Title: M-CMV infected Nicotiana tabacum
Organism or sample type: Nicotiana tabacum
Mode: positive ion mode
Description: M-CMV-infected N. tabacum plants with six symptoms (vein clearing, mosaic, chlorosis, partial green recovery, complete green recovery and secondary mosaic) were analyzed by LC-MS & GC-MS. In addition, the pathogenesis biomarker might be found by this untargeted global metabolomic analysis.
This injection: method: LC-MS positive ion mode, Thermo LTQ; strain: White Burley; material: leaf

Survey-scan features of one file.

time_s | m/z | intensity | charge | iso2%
291 | 485.5 | 1.0e4 | - | -
291 | 521.0 | 1.0e4 | - | -
291 | 960.6 | 1.1e4 | - | -
291 | 532.6 | 1.1e4 | - | -
292 | 160.5 | 3.8e4 | - | -
292 | 531.6 | 1.5e4 | - | -
292 | 334.3 | 2.5e4 | - | -
292 | 522.2 | 2.3e4 | - | -
292 | 589.4 | 1.4e4 | - | -
292 | 601.4 | 1.2e4 | - | -
292 | 450.2 | 3.8e4 | 1 | -
292 | 445.2 | 2.5e4 | - | -
292 | 464.3 | 1.7e4 | - | -
292 | 844.5 | 1.6e4 | - | -
292 | 863.2 | 1.6e4 | - | -
292 | 936.8 | 1.3e4 | - | -
293 | 250.3 | 5.6e4 | - | -
293 | 540.5 | 2.3e4 | - | -
293 | 541.5 | 1.5e4 | - | -
293 | 477.4 | 1.1e4 | - | -
293 | 455.4 | 2.0e4 | - | -
293 | 440.6 | 1.3e4 | - | -
293 | 638.2 | 1.2e4 | - | -
294 | 92.3 | 2.7e4 | - | -
294 | 941.3 | 1.7e4 | - | -
294 | 726.1 | 1.6e4 | - | -
294 | 731.5 | 1.4e4 | 1 | -
295 | 906.4 | 3.5e4 | - | -
295 | 377.4 | 1.8e4 | - | -
295 | 587.5 | 1.0e4 | - | -
295 | 322.1 | 3.4e4 | - | -
295 | 542.3 | 1.6e4 | - | -
295 | 339.4 | 4.1e4 | - | -
295 | 569.5 | 1.4e4 | - | -
295 | 903.6 | 1.2e4 | - | -
296 | 223.2 | 5.7e4 | - | -
296 | 340.1 | 4.5e4 | - | -
296 | 529.5 | 3.7e4 | 1 | -
296 | 524.2 | 2.9e4 | - | -
296 | 413.4 | 2.1e4 | - | -
296 | 224.1 | 1.8e4 | - | -
296 | 523.2 | 1.7e4 | - | -
296 | 887.6 | 2.5e4 | - | -
296 | 870.2 | 1.9e4 | - | -
296 | 879.3 | 1.2e4 | - | -
296 | 813.6 | 1.1e4 | - | -
296 | 575.4 | 1.1e4 | - | -
297 | 389.1 | 1.9e4 | - | -
297 | 841.8 | 1.6e4 | - | -
297 | 423.4 | 1.5e4 | - | -
297 | 456.3 | 1.0e4 | - | -
297 | 113.0 | 1.0e4 | - | -
297 | 313.3 | 3.8e4 | - | -
297 | 418.2 | 3.8e4 | - | -
297 | 213.1 | 3.1e4 | - | -
297 | 432.3 | 2.5e4 | - | -
297 | 450.2 | 2.5e4 | - | -
297 | 774.0 | 1.9e4 | - | -
297 | 549.2 | 1.7e4 | - | -
297 | 425.3 | 1.5e4 | - | -
297 | 460.3 | 1.5e4 | - | -
297 | 610.2 | 1.4e4 | - | -
297 | 669.4 | 1.4e4 | - | -
297 | 521.3 | 1.3e4 | - | -
297 | 689.5 | 1.2e4 | - | -
297 | 420.3 | 1.1e4 | - | -
297 | 790.4 | 4.9e4 | - | -
297 | 555.5 | 3.2e4 | 1 | -
297 | 286.4 | 3.2e4 | - | -
297 | 739.6 | 3.1e4 | - | -
297 | 387.2 | 2.9e4 | - | -
297 | 373.4 | 2.5e4 | - | -
297 | 324.3 | 2.4e4 | - | -
297 | 375.4 | 2.3e4 | - | -
297 | 683.1 | 2.1e4 | - | -
297 | 446.2 | 2.1e4 | - | -
297 | 920.1 | 2.1e4 | - | -
297 | 593.3 | 2.0e4 | - | -
297 | 470.2 | 1.8e4 | - | -
297 | 733.8 | 1.7e4 | - | -
297 | 587.9 | 1.6e4 | - | -
297 | 471.4 | 1.6e4 | - | -
297 | 536.3 | 1.6e4 | - | -
297 | 376.4 | 1.5e4 | - | -
297 | 780.0 | 1.3e4 | - | -
297 | 443.3 | 1.3e4 | - | -
297 | 298.2 | 1.3e4 | - | -
297 | 513.6 | 1.3e4 | - | -
297 | 483.3 | 1.3e4 | - | -
297 | 602.4 | 1.2e4 | 1 | -
297 | 463.3 | 1.2e4 | - | -
297 | 875.7 | 1.2e4 | - | -
297 | 487.4 | 1.1e4 | - | -
298 | 372.3 | 5.2e4 | - | -
298 | 370.5 | 3.8e4 | - | -
298 | 686.3 | 3.0e4 | 1 | -
298 | 395.4 | 2.4e4 | - | -
298 | 247.2 | 2.2e4 | - | -
298 | 219.2 | 2.1e4 | - | -
298 | 734.6 | 1.9e4 | - | -
298 | 615.5 | 1.9e4 | - | -
298 | 270.3 | 1.8e4 | - | -
298 | 853.7 | 1.7e4 | - | -
298 | 439.4 | 1.7e4 | - | -
298 | 378.5 | 1.6e4 | - | -
298 | 138.1 | 1.6e4 | - | -
298 | 80.2 | 1.6e4 | - | -
298 | 541.6 | 1.4e4 | - | -
298 | 723.7 | 1.4e4 | 1 | -
298 | 447.3 | 1.4e4 | 1 | -
298 | 176.1 | 1.4e4 | - | -
298 | 441.6 | 1.3e4 | - | -
298 | 601.6 | 1.3e4 | - | -
298 | 475.4 | 1.3e4 | - | -
298 | 722.5 | 1.2e4 | - | -
298 | 108.0 | 1.1e4 | - | -
298 | 401.4 | 5.1e4 | - | -
298 | 547.5 | 3.6e4 | 1 | -
298 | 278.5 | 3.5e4 | - | -
298 | 396.2 | 2.4e4 | - | -
298 | 368.2 | 1.4e4 | - | -
298 | 588.4 | 1.2e4 | - | -
298 | 617.0 | 1.1e4 | - | -
298 | 908.1 | 1.0e4 | - | -
299 | 390.4 | 4.1e4 | - | -
299 | 844.3 | 2.9e4 | - | -
299 | 525.5 | 2.6e4 | - | -
299 | 160.2 | 2.1e4 | - | -
299 | 543.4 | 1.7e4 | - | -
299 | 248.1 | 1.7e4 | - | -
299 | 670.4 | 1.4e4 | - | -
299 | 605.4 | 1.4e4 | - | -
299 | 880.5 | 1.4e4 | - | -
299 | 384.3 | 1.0e4 | - | -
299 | 158.2 | 5.3e4 | - | -
299 | 501.5 | 2.5e4 | - | -
299 | 584.5 | 2.1e4 | - | -
299 | 308.3 | 2.0e4 | - | -
299 | 617.5 | 1.8e4 | 1 | -
299 | 583.4 | 1.8e4 | - | -
299 | 519.3 | 1.7e4 | - | -
299 | 485.4 | 1.7e4 | - | -
299 | 564.6 | 1.4e4 | - | -
300 | 507.4 | 5.0e4 | 1 | -
300 | 258.3 | 4.0e4 | - | -
300 | 350.4 | 2.7e4 | - | -
300 | 569.6 | 2.6e4 | 1 | -
300 | 844.7 | 2.3e4 | - | -
300 | 157.1 | 2.3e4 | - | -
300 | 193.1 | 2.2e4 | - | -
300 | 351.4 | 1.7e4 | - | -
300 | 501.2 | 1.3e4 | - | -
300 | 464.4 | 1.3e4 | - | -
300 | 812.6 | 1.2e4 | - | -
300 | 296.0 | 3.6e4 | - | -
300 | 342.3 | 3.4e4 | - | -
300 | 887.8 | 3.1e4 | 1 | -
300 | 364.3 | 2.5e4 | - | -
300 | 215.2 | 2.3e4 | - | -
300 | 184.2 | 2.3e4 | - | -
300 | 242.2 | 2.1e4 | - | -
300 | 190.1 | 2.0e4 | - | -
300 | 178.1 | 1.9e4 | - | -
300 | 214.2 | 1.9e4 | - | -
300 | 358.3 | 1.7e4 | - | -
300 | 600.6 | 1.7e4 | - | -
300 | 537.4 | 1.6e4 | - | -
300 | 858.8 | 1.5e4 | 1 | -
300 | 819.6 | 1.5e4 | - | -
300 | 594.4 | 1.4e4 | - | -
300 | 92.1 | 1.3e4 | - | -
300 | 612.3 | 1.3e4 | - | -
300 | 128.0 | 1.2e4 | - | -
300 | 565.4 | 1.2e4 | - | -
300 | 435.5 | 1.2e4 | - | -
300 | 441.2 | 1.2e4 | - | -
300 | 500.2 | 1.1e4 | - | -
300 | 571.6 | 1.1e4 | - | -
300 | 863.7 | 1.0e4 | - | -
300 | 857.9 | 1.0e4 | - | -
300 | 904.7 | 2.1e4 | - | -
300 | 299.3 | 2.1e4 | - | -
300 | 347.3 | 2.0e4 | - | -
300 | 268.2 | 1.6e4 | - | -
300 | 818.5 | 1.6e4 | - | -
300 | 341.2 | 1.5e4 | - | -
300 | 593.6 | 1.4e4 | - | -
300 | 480.1 | 1.3e4 | - | -
300 | 564.2 | 1.2e4 | - | -
301 | 457.4 | 2.9e4 | - | -
301 | 461.5 | 2.3e4 | 1 | -
301 | 265.3 | 1.6e4 | - | -
301 | 521.4 | 1.3e4 | - | -
301 | 526.5 | 1.3e4 | - | -
301 | 779.5 | 1.2e4 | - | -
301 | 860.9 | 1.1e4 | - | -
301 | 699.4 | 1.0e4 | - | -
301 | 267.2 | 2.6e4 | - | -
302 | 249.2 | 3.5e4 | - | -
302 | 307.3 | 2.2e4 | - | -
302 | 175.0 | 1.9e4 | - | -
302 | 323.3 | 1.8e4 | - | -
302 | 520.3 | 1.6e4 | - | -
302 | 429.3 | 1.1e4 | - | -
302 | 251.2 | 3.7e4 | - | -
302 | 232.0 | 3.5e4 | - | -
302 | 237.2 | 3.2e4 | - | -
302 | 669.5 | 1.9e4 | - | -
302 | 881.8 | 1.8e4 | - | -
302 | 902.4 | 1.3e4 | - | -
302 | 473.4 | 1.3e4 | - | -
302 | 412.4 | 1.3e4 | - | -
302 | 383.4 | 1.2e4 | - | -
302 | 573.4 | 1.1e4 | - | -
302 | 759.5 | 1.0e4 | - | -
303 | 314.3 | 3.7e4 | - | -
303 | 791.5 | 2.8e4 | - | -
303 | 671.6 | 2.5e4 | 1 | -
303 | 246.2 | 2.1e4 | - | -
303 | 264.1 | 1.6e4 | - | -
303 | 465.4 | 1.6e4 | - | -
303 | 446.8 | 1.6e4 | - | -
303 | 399.4 | 1.6e4 | - | -
303 | 352.3 | 1.6e4 | - | -
303 | 252.2 | 1.4e4 | - | -
303 | 354.6 | 1.3e4 | - | -
303 | 505.2 | 1.3e4 | - | -
303 | 510.6 | 1.1e4 | - | -
303 | 497.4 | 1.1e4 | - | -
303 | 479.3 | 1.1e4 | - | -
303 | 282.3 | 1.1e4 | - | -
303 | 360.2 | 3.8e4 | - | -
303 | 355.5 | 3.3e4 | - | -
303 | 313.3 | 3.3e4 | - | -
303 | 483.3 | 3.1e4 | 1 | -
303 | 365.3 | 3.0e4 | - | -
303 | 478.3 | 1.7e4 | - | -
303 | 421.4 | 1.5e4 | - | -
303 | 505.6 | 1.2e4 | - | -
303 | 432.2 | 5.6e4 | - | -
303 | 298.5 | 4.8e4 | - | -
303 | 309.3 | 4.3e4 | - | -
303 | 418.4 | 2.0e4 | - | -
303 | 614.8 | 1.7e4 | - | -
303 | 637.5 | 1.3e4 | - | -
303 | 611.3 | 1.3e4 | - | -
303 | 765.6 | 1.2e4 | - | -
304 | 437.4 | 4.0e4 | - | -
304 | 638.2 | 3.3e4 | 1 | -
304 | 467.5 | 2.1e4 | - | -
304 | 466.2 | 1.3e4 | - | -
304 | 480.5 | 1.1e4 | - | -
304 | 389.4 | 1.1e4 | - | -
304 | 692.6 | 1.1e4 | - | -
304 | 469.4 | 1.0e4 | - | -
304 | 257.2 | 2.4e4 | - | -
304 | 458.4 | 1.5e4 | - | -
304 | 529.4 | 1.0e4 | - | -
304 | 445.5 | 1.0e4 | - | -
305 | 317.3 | 5.6e4 | - | -
305 | 297.3 | 3.8e4 | - | -
305 | 274.4 | 2.2e4 | - | -
305 | 402.4 | 2.1e4 | - | -
305 | 708.1 | 1.8e4 | - | -
305 | 599.3 | 1.7e4 | - | -
305 | 444.8 | 1.7e4 | - | -
305 | 424.5 | 1.6e4 | - | -
305 | 579.3 | 1.4e4 | - | -
305 | 907.6 | 1.4e4 | - | -
305 | 386.4 | 1.4e4 | - | -
305 | 600.3 | 1.3e4 | - | -
305 | 366.3 | 1.3e4 | - | -
305 | 481.6 | 1.1e4 | - | -
305 | 711.7 | 1.0e4 | - | -
305 | 626.2 | 4.2e4 | 1 | -
305 | 250.1 | 4.0e4 | - | -
305 | 371.4 | 3.0e4 | - | -
305 | 659.4 | 2.5e4 | - | -
305 | 840.8 | 2.1e4 | - | -
305 | 255.2 | 2.0e4 | - | -
305 | 713.8 | 1.8e4 | - | -
305 | 397.2 | 1.4e4 | - | -
305 | 347.5 | 1.3e4 | - | -
305 | 368.3 | 1.3e4 | - | -
305 | 844.1 | 1.2e4 | - | -
305 | 451.3 | 1.2e4 | - | -
305 | 860.8 | 1.1e4 | - | -
305 | 392.5 | 1.1e4 | - | -
306 | 243.2 | 2.7e4 | - | -
306 | 882.1 | 1.5e4 | - | -
306 | 929.2 | 1.4e4 | - | -
306 | 140.1 | 1.3e4 | - | -
306 | 578.4 | 1.0e4 | - | -
306 | 381.4 | 6.0e4 | 1 | -
306 | 359.3 | 6.0e4 | - | -
306 | 903.3 | 1.9e4 | - | -
306 | 403.4 | 1.1e4 | - | -
306 | 710.2 | 2.5e4 | 1 | -
306 | 509.6 | 2.5e4 | - | -
306 | 609.6 | 2.0e4 | - | -
306 | 909.8 | 1.8e4 | - | -
306 | 367.4 | 1.6e4 | - | -
306 | 504.1 | 1.5e4 | - | -
306 | 583.6 | 1.2e4 | - | -
306 | 527.6 | 1.2e4 | - | -
306 | 660.3 | 1.0e4 | - | -
307 | 358.5 | 5.7e4 | - | -
307 | 715.6 | 5.2e4 | 1 | -
307 | 254.2 | 3.1e4 | - | -
307 | 373.7 | 2.8e4 | - | -
307 | 615.8 | 2.7e4 | 1 | -
307 | 610.5 | 2.5e4 | - | -
307 | 666.4 | 1.7e4 | 1 | -
307 | 623.6 | 1.6e4 | 1 | -
307 | 697.8 | 1.4e4 | - | -
307 | 721.7 | 1.1e4 | - | -
307 | 388.5 | 1.1e4 | - | -
307 | 441.4 | 5.2e4 | - | -
307 | 614.7 | 3.6e4 | - | -
307 | 644.7 | 1.6e4 | - | -
307 | 511.5 | 1.5e4 | - | -
308 | 745.0 | 4.7e4 | - | -
308 | 440.6 | 3.9e4 | - | -
308 | 855.2 | 3.0e4 | 1 | -
308 | 460.4 | 2.9e4 | - | -
308 | 506.5 | 1.5e4 | - | -
308 | 231.0 | 5.2e4 | - | -
308 | 446.2 | 4.9e4 | 1 | -
308 | 502.2 | 4.2e4 | - | -
308 | 760.1 | 4.0e4 | - | -
308 | 453.4 | 3.3e4 | - | -
308 | 415.3 | 2.9e4 | - | -
308 | 503.3 | 2.5e4 | - | -
308 | 577.1 | 2.2e4 | - | -
308 | 601.3 | 2.1e4 | - | -
308 | 354.4 | 2.0e4 | - | -
308 | 461.4 | 1.6e4 | - | -
308 | 748.8 | 1.5e4 | - | -
308 | 505.3 | 1.5e4 | - | -
308 | 859.4 | 1.4e4 | - | -
308 | 705.4 | 1.4e4 | - | -
308 | 803.0 | 1.4e4 | - | -
308 | 484.4 | 1.3e4 | - | -
308 | 795.4 | 1.3e4 | - | -
308 | 492.7 | 1.2e4 | - | -
308 | 455.3 | 1.1e4 | - | -
308 | 706.3 | 1.1e4 | - | -
308 | 879.5 | 3.9e4 | - | -
308 | 414.3 | 2.3e4 | - | -
308 | 454.5 | 2.0e4 | - | -
308 | 488.4 | 1.9e4 | - | -
308 | 756.4 | 1.9e4 | - | -
308 | 800.7 | 1.6e4 | - | -
308 | 501.7 | 1.5e4 | - | -
308 | 928.2 | 1.3e4 | - | -
308 | 523.5 | 1.1e4 | - | -
309 | 217.1 | 5.4e4 | - | -
309 | 335.3 | 5.3e4 | - | -
309 | 257.2 | 4.2e4 | - | -
309 | 372.4 | 3.8e4 | - | -
309 | 216.3 | 3.0e4 | - | -
309 | 489.5 | 2.1e4 | - | -
309 | 233.2 | 1.8e4 | - | -
309 | 673.5 | 1.8e4 | - | -
309 | 791.7 | 1.8e4 | - | -
309 | 621.5 | 1.7e4 | - | -
309 | 369.3 | 1.6e4 | - | -
309 | 449.4 | 1.3e4 | - | -
309 | 863.8 | 1.3e4 | - | -
309 | 691.8 | 1.2e4 | - | -
309 | 610.0 | 1.1e4 | - | -
309 | 786.3 | 1.0e4 | - | -
309 | 617.5 | 4.1e4 | 1 | 29
309 | 251.2 | 2.9e4 | - | -
309 | 256.3 | 2.4e4 | - | -
309 | 973.3 | 2.0e4 | - | -
309 | 966.8 | 2.0e4 | - | -
309 | 547.9 | 2.0e4 | 1 | -
309 | 172.2 | 1.9e4 | - | -
309 | 416.3 | 1.7e4 | - | -
309 | 417.3 | 1.6e4 | - | -
309 | 422.3 | 1.5e4 | - | -
309 | 419.3 | 1.3e4 | - | -
309 | 443.0 | 1.3e4 | - | -
309 | 685.3 | 1.1e4 | - | -
309 | 385.3 | 1.0e4 | - | -
310 | 612.3 | 5.2e4 | 1 | -
310 | 275.2 | 4.6e4 | - | -
310 | 553.5 | 3.7e4 | 1 | -
310 | 607.6 | 2.5e4 | - | -
310 | 713.3 | 2.4e4 | - | -
310 | 443.4 | 2.3e4 | - | -
310 | 274.3 | 2.1e4 | - | -
310 | 220.1 | 1.7e4 | - | -
310 | 513.4 | 1.5e4 | - | -
310 | 551.4 | 1.3e4 | - | -
310 | 953.8 | 1.1e4 | - | -
310 | 686.2 | 1.1e4 | - | -
310 | 713.0 | 3.4e4 | - | -
310 | 623.2 | 1.3e4 | - | -
